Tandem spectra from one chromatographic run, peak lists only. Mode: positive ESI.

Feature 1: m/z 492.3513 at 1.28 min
strong (>30%): 492.3530
medium (5-30%): 475.2961 405.2487 375.2509 303.1812 88.1134
weak (<5%): 490.8071 475.3336 419.2332 393.2551 363.1777 363.1569 337.2682 307.1121 307.0950 291.1923 251.0435 197.0804

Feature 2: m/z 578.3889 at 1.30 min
strong (>30%): 520.3400
medium (5-30%): 578.3927 184.0735
weak (<5%): 519.2799 518.6934 502.3292 337.2770

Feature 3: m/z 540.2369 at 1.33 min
strong (>30%): 479.1849
medium (5-30%): 523.2149 497.2169 482.3499 482.3204 343.2321 343.1969
weak (<5%): 523.2420 487.3628 405.1526 405.1328 372.9523 343.1816 327.2100 227.0455 136.9318

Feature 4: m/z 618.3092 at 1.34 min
strong (>30%): 618.3065
medium (5-30%): 559.2415 558.2847 455.1823 319.1921
weak (<5%): 616.3325 558.2536 522.9579 502.2705 502.2471 494.1587 443.1901 435.2456 184.0804 162.9441 104.1059 88.1166 86.0949

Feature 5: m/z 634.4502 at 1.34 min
strong (>30%): 634.4478
medium (5-30%): 617.4229
weak (<5%): 574.2609 556.1792 516.1378 493.3636 491.2880 438.0903 353.2273 335.2553 317.2419 291.2324 265.1628 247.2051 211.1319 184.0732 177.1128 133.0853

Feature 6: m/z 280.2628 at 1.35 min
strong (>30%): 280.2656 149.0251 98.9772
medium (5-30%): 252.1752 238.1533 220.0503 204.1812 202.0493 201.0458 196.1380 160.0376 160.0005 159.0327 158.9952 150.0256 137.0331 113.0615 99.9797

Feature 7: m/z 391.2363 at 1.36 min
strong (>30%): 149.0236
medium (5-30%): 391.2341 279.1581 167.0319 59.0636
weak (<5%): 373.2554 332.1513 331.2223 308.1267 283.1472 281.0528 261.1455 207.0354 121.0302 113.1294 88.1076 71.0891 57.0728

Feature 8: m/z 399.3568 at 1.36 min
strong (>30%): 399.3536 341.1787 299.1645 279.1646 59.0631
medium (5-30%): 382.1992 381.2960 364.2855 340.2493 338.9688 296.2945 256.9693 255.2191 199.0883 199.0729 187.1033 101.0962 100.1130

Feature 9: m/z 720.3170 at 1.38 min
strong (>30%): 720.3188
medium (5-30%): 703.4906 676.3687 676.3445 660.3491 616.3192 184.0711 88.1139
weak (<5%): 702.3865 676.3957 676.3141 633.2300 605.5571 341.1815 59.0609

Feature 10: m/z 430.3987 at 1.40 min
strong (>30%): 430.4000
medium (5-30%): 413.2920 233.1527 100.1132 88.1136 59.0638
weak (<5%): 413.3476 413.3199 412.3425 395.3260 395.3069 395.2918 341.1786 269.1725 268.1748 268.1631 125.0938 102.1285

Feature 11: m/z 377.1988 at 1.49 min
strong (>30%): 317.1770 256.9635
medium (5-30%): 377.2041
weak (<5%): 335.1889 318.1770 317.0204 316.1703 274.9738 154.0321 98.9766

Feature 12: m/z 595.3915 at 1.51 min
strong (>30%): 535.2913 496.3401 367.1934
medium (5-30%): 515.3865 479.2685 478.3126 478.2540 476.2162 432.1934 431.1766 420.1890 419.1884 351.2267 341.1758 317.1765 184.0721 162.9466 104.1073

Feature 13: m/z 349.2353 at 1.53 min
strong (>30%): 349.2339
medium (5-30%): 332.2947 332.0166 331.9539 314.9255 314.2827 308.1535 296.9079 282.2454 244.8835
weak (<5%): 314.1985 308.1733 307.2263 307.2053 296.2589 289.1633 266.1164 95.0869

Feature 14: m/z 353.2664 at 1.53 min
strong (>30%): 353.2627 293.1786
weak (<5%): 336.1458 335.2934 335.2756 335.2033 311.1923 294.1865 236.2023 226.1564 168.0810

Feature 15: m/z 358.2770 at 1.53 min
strong (>30%): 358.2808 341.0928
medium (5-30%): 341.3067 341.2488 323.2948 256.9657 229.0394 95.0910 88.1137
weak (<5%): 341.2723 323.2442 317.1730 167.0784 152.0597 133.1012 98.9785 97.1031 91.0583

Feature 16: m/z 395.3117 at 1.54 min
strong (>30%): 294.1771 293.1787
medium (5-30%): 378.2788 378.1804 377.2877 354.2043 354.1925 337.2271 336.1601 295.1971 268.1436 260.1454 259.1356 241.1136 184.0790
weak (<5%): 123.0426 112.9901 101.1091

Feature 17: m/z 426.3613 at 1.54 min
strong (>30%): 426.3552 409.3342 367.1935
medium (5-30%): 409.3068 373.3108 368.2175 368.2005 363.3360 100.1142 88.1161
weak (<5%): 366.2188 345.3137 325.1833 231.0603 219.1414 191.0351 105.0040 59.0637

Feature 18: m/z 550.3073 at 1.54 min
strong (>30%): 550.2998
medium (5-30%): 221.0857 88.1138
weak (<5%): 507.2471 409.2921

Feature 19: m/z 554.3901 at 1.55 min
strong (>30%): 496.3380
medium (5-30%): 554.3898 478.3282 184.0730
weak (<5%): 104.1082

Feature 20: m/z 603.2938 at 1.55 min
strong (>30%): 603.2986 518.3207 459.2435
medium (5-30%): 544.2536 104.1076
weak (<5%): 586.2889 545.3333 543.3663 543.3214 543.3082 542.3234 496.3199 420.2847 373.1987 343.3167 146.9849

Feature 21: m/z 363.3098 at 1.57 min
strong (>30%): 322.2534 119.0871 84.0811

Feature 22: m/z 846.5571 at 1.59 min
strong (>30%): 518.3201
medium (5-30%): 846.5446 459.2480

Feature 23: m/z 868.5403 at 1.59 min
strong (>30%): 868.5373 518.3214
medium (5-30%): 459.2452 437.2100
weak (<5%): 850.4777 765.4579 540.3107 501.2675 437.1734 313.2628 262.0784 104.1089

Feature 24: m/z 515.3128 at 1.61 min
strong (>30%): 515.3101
medium (5-30%): 485.7714 478.3262 104.1074
weak (<5%): 478.2539 476.7737 475.2091 431.1857 419.2601 419.1891 375.1619 313.2738 295.1960 240.1025 192.9536 184.0709 162.9450 118.9236

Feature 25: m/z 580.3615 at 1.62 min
strong (>30%): 580.3581 522.3531 184.0729
weak (<5%): 520.2958 504.3429 464.2569 124.9982 104.1061 86.1002

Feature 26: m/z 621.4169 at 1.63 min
strong (>30%): 367.1926
medium (5-30%): 621.4116
weak (<5%): 522.3413

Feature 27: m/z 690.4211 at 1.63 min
strong (>30%): 690.4234 526.8030 526.3008
medium (5-30%): 646.4103 633.1749 630.4023 607.1382 577.1761 534.2828 518.3169 419.1696 262.0812 184.0764 104.1084
weak (<5%): 670.2904 631.3351 459.2490 203.0044

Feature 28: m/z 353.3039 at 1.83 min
strong (>30%): 353.3090 335.2918
medium (5-30%): 336.3223 319.3013 317.2921 293.2737 274.9799 265.1389 261.2210 195.0961 187.1537 151.1412 141.0874 137.1306 135.1183 127.0842 95.0869 69.0714

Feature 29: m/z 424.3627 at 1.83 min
strong (>30%): 407.3358 304.2166
medium (5-30%): 364.2772 364.2363 323.1897 323.1775 319.2046 303.2193 239.1490 133.0858 89.0608
weak (<5%): 407.3689 383.2093 363.2325 177.1151 99.1197 88.1108 85.0303

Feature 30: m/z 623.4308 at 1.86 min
strong (>30%): 343.1940
medium (5-30%): 605.4040 522.3550 184.0722
weak (<5%): 525.2661 485.3682 339.2859 319.1987 282.2711 185.0798 104.1061

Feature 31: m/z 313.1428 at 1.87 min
strong (>30%): 313.1387 149.0231 91.0556
medium (5-30%): 296.1880 239.0696 212.1233 205.0833 91.0710 65.0413
weak (<5%): 221.1628 221.1197 212.1305 183.1218 139.1173 121.0294 85.0369 59.0610

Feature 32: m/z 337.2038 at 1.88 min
strong (>30%): 319.1941
medium (5-30%): 320.2948 185.0072 170.9965 156.9825
weak (<5%): 335.1424 279.0937 239.0497 236.1442 225.0516 211.0208 199.0201 182.9948 151.0049 124.9920 122.9750 112.9908 84.0868

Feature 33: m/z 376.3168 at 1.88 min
strong (>30%): 376.3178
medium (5-30%): 335.1723
weak (<5%): 334.1674 293.1911 256.9635 207.9842 88.1125

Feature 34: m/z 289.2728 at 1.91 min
strong (>30%): 231.1422 85.0670 57.0760
medium (5-30%): 272.2252 272.1204 254.1819 107.0731 83.9913 59.0628

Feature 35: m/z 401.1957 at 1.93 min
strong (>30%): 401.1964
medium (5-30%): 272.1575 88.1131
weak (<5%): 384.2905 282.2762 261.1564 184.0780 177.1173 117.0666 89.1184 85.0310 59.0824 59.0655

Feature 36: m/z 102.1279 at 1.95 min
strong (>30%): 102.1296 60.0848 60.0479
weak (<5%): 84.0871 74.1031 58.0678

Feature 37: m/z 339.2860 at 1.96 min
strong (>30%): 321.2704 219.0172 158.9968 98.9745
medium (5-30%): 339.2909 321.3053 293.2765 256.9612 255.1921 219.0509 219.0038 181.1569 143.1608 125.1358 123.0823 119.0878 102.1289 69.0711

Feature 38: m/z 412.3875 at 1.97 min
strong (>30%): 412.3826 100.1136 59.0630
medium (5-30%): 395.3761 395.3166 380.2838 326.1696 293.1750 88.1139 83.0870
weak (<5%): 377.3143 311.1755 123.0830 102.1292

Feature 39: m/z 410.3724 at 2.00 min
strong (>30%): 410.3737 59.0625
medium (5-30%): 375.2540 369.2087
weak (<5%): 393.2628 393.2278 375.2814 369.1830 336.2652 335.2620 309.1830 307.1809 149.0193 135.0461 132.1347 119.0883 100.1129 88.1138

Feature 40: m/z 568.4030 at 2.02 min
strong (>30%): 510.3538
medium (5-30%): 568.4065 492.3416 184.0725
weak (<5%): 104.1076

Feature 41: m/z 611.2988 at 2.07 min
strong (>30%): 611.2984 551.4352
medium (5-30%): 510.3536 295.1951 104.1074
weak (<5%): 551.1689 551.1024 549.3080 511.3587 492.3502 445.1996 426.3200 425.2649 356.0714 355.2248 355.0749 285.0124 184.0729

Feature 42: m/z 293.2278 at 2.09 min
strong (>30%): 293.2285
medium (5-30%): 223.1578 209.1461 173.0347 131.0892
weak (<5%): 265.2308 237.1111 210.1194 209.1150 187.0714 181.0608 168.1094 163.0704 135.0717 133.1015 126.0728 117.0739 102.1256

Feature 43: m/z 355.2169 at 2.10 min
strong (>30%): 295.1946
medium (5-30%): 355.2196 337.2761 263.2359
weak (<5%): 313.2108 296.1995 294.2588 245.2297 175.1530 163.1516 161.1333 119.0878 81.0713

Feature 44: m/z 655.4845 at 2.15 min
strong (>30%): 655.4818 377.2638 301.2101
medium (5-30%): 595.5082 535.4537 279.2169
weak (<5%): 637.3564 635.4221 619.3877 619.3586 613.5159 596.3546 595.4033 571.4813 553.4591 478.3550 401.2675 399.2427

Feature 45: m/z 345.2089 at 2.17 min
strong (>30%): 345.2084
medium (5-30%): 328.0804 285.2368
weak (<5%): 328.0012 285.0924 262.1137 252.0465 174.9989 157.0116 154.0746 153.0668 119.0154 110.9759 98.9830 55.0566

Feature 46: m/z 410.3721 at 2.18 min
strong (>30%): 410.3708
medium (5-30%): 393.3249 369.2338 350.3042 311.1728 59.0739 59.0621
weak (<5%): 393.3501 393.2927 392.3402 369.2080 368.2160 336.2711 336.2543 308.1593 151.0344 100.1117 84.0829

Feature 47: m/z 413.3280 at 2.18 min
strong (>30%): 295.1933
medium (5-30%): 355.2139 353.2398 353.1516 301.1419
weak (<5%): 413.3329 377.2921 353.2727 353.1650 313.2153 313.2026 312.1749 311.1667 296.2076 293.1817 100.1121 59.0706 59.0620

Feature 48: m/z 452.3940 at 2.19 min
strong (>30%): 310.1695
medium (5-30%): 411.2600 392.2187 392.1743 351.1961 328.1830 308.1544 239.1466
weak (<5%): 452.3982 435.3737 435.3163 434.2972 392.2018 370.1985 369.2053 352.2882 351.2169 280.2914

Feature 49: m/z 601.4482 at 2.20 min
strong (>30%): 601.4556 345.2105
medium (5-30%): 516.3607
weak (<5%): 584.4511 558.2867 541.4693 541.2325 532.3256 524.1686 481.1807 460.3170 460.2482 453.1825 416.2515 415.2513 345.2503 344.1159 133.0913

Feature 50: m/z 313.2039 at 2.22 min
strong (>30%): 295.1940
medium (5-30%): 149.0233 91.0558
weak (<5%): 296.2658 296.1924 239.0700 205.0866 155.0914 125.0657

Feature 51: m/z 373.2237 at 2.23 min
strong (>30%): 356.2869 338.2790 295.1941 264.2404 246.2314
medium (5-30%): 355.2211 337.2756 263.2380 245.2250 176.1532 175.1507 162.1361 161.1358 122.1026 121.0995 109.1008 95.0871 81.0722

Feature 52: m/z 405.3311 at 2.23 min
strong (>30%): 405.3311
medium (5-30%): 345.2083 313.2486
weak (<5%): 387.2920 387.2707 345.2447 313.2614 295.2367 215.1770 201.1605 187.1510 175.1482 161.1328 159.1180 145.1001 133.1034 119.0837 81.0714

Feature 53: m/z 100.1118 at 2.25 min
strong (>30%): 100.1142 83.0879 55.0573
weak (<5%): 67.0577 56.0520 54.9019 54.8924 53.0519 53.0402

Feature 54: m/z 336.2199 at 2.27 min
strong (>30%): 295.1962
medium (5-30%): 319.1601
weak (<5%): 319.3008 319.2244 250.0832 225.1171 175.1077 161.0682 149.0212 138.0333 113.0682 84.0856

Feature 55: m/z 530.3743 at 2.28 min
strong (>30%): 530.3789 471.3058
weak (<5%): 477.3934 470.2351 427.2870 427.2636 347.3130 341.3080 161.0175 132.1363 131.0075 104.1091

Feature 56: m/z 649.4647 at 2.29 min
strong (>30%): 649.4634 319.1932
medium (5-30%): 393.2321
weak (<5%): 589.3937 589.3609 393.8542 367.1837 361.3001 343.2042 333.1970 184.0715

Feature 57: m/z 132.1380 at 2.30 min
strong (>30%): 132.1399 86.0982
medium (5-30%): 90.0926 58.0680
weak (<5%): 115.1347 115.0871 114.1297 113.9520 100.1139 72.0815 62.9339

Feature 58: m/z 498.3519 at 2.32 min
strong (>30%): 498.3539
medium (5-30%): 376.3131 372.9685
weak (<5%): 496.7292 481.4270 481.4066 481.3606 481.2646 463.1109 462.4288 438.2183 438.1991 399.2415 378.2015 344.9525 344.9346 100.1108 59.0630

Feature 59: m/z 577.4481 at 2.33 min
strong (>30%): 577.4506 321.2092
medium (5-30%): 547.3522
weak (<5%): 560.3628 559.3994 559.3242 548.3730 532.3298 517.3255 517.2372 476.0368 449.2439 413.2343 339.2238 323.2574 102.1294

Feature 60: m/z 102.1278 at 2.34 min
strong (>30%): 102.1296 60.0480
medium (5-30%): 60.0846
weak (<5%): 74.0987 72.0831 59.9014 58.0681

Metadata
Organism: Mus musculus
Sample: material: kidney; genotype: db/db; health: diabetic; enos background: +/+
Project: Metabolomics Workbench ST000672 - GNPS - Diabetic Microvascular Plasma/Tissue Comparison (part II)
